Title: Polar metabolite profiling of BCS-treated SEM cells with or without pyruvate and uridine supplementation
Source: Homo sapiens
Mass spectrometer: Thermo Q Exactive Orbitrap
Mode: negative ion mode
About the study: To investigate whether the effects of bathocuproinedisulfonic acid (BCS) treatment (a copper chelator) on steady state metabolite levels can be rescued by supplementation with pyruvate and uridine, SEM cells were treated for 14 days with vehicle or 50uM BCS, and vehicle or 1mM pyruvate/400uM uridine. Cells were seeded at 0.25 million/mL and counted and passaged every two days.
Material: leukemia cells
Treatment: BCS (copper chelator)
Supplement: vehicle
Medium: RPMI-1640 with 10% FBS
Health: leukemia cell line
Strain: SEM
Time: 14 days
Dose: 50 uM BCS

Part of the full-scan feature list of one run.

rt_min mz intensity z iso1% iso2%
18.64 376.771 1.7e5 - - -
18.64 432.738 8.3e4 - - -
18.64 596.668 7.9e4 - - -
18.68 430.740 1.9e5 - - -
18.68 514.682 7.6e4 - - -
18.69 512.685 1.8e5 - - -
18.69 474.729 7.7e4 - - -
18.69 612.644 6.2e4 - - -
18.72 244.906 3.4e5 - - -
18.72 162.960 2.6e5 - - -
18.72 326.851 2.3e5 - - -
18.72 310.877 1.2e5 - - -
18.72 366.844 9.6e4 - - -
18.72 448.790 8.4e4 - - -
18.79 99.009 2.4e5 - - -
18.85 93.019 5.7e4 - - -
18.87 87.045 3.0e5 - - -
18.92 310.877 1.2e5 - - -
18.97 382.818 1.2e5 - - -
19.00 448.790 8.3e4 - - -
19.00 326.852 1.6e5 - - -
19.05 366.844 9.2e4 - - -
19.10 432.816 5.6e4 - - -
19.11 99.009 2.4e5 - - -
19.16 80.965 2.8e5 - - -
19.16 244.906 2.3e5 - - -
19.16 112.988 5.7e4 - - -
19.18 99.009 2.2e5 - - -
19.18 310.877 1.4e5 - - -
19.18 350.870 9.1e4 - - -
19.21 129.019 3.7e5 - - -
19.24 93.019 5.9e4 - - -
19.26 135.030 5.4e5 - - -
19.29 80.965 2.7e5 - - -
19.29 99.009 2.4e5 - - -
19.32 112.988 6.5e4 - - -
19.37 129.019 3.6e5 - - -
19.47 80.965 2.9e5 - - -
19.55 294.903 1.4e5 - - -
19.55 334.896 1.1e5 - - -
19.55 400.868 7.9e4 - - -
19.58 112.988 6.2e4 - - -
19.60 80.965 2.8e5 - - -
19.67 400.868 8.8e4 - - -
19.68 129.019 3.9e5 - - -
19.73 87.045 2.6e5 - - -
19.78 99.009 2.6e5 - - -
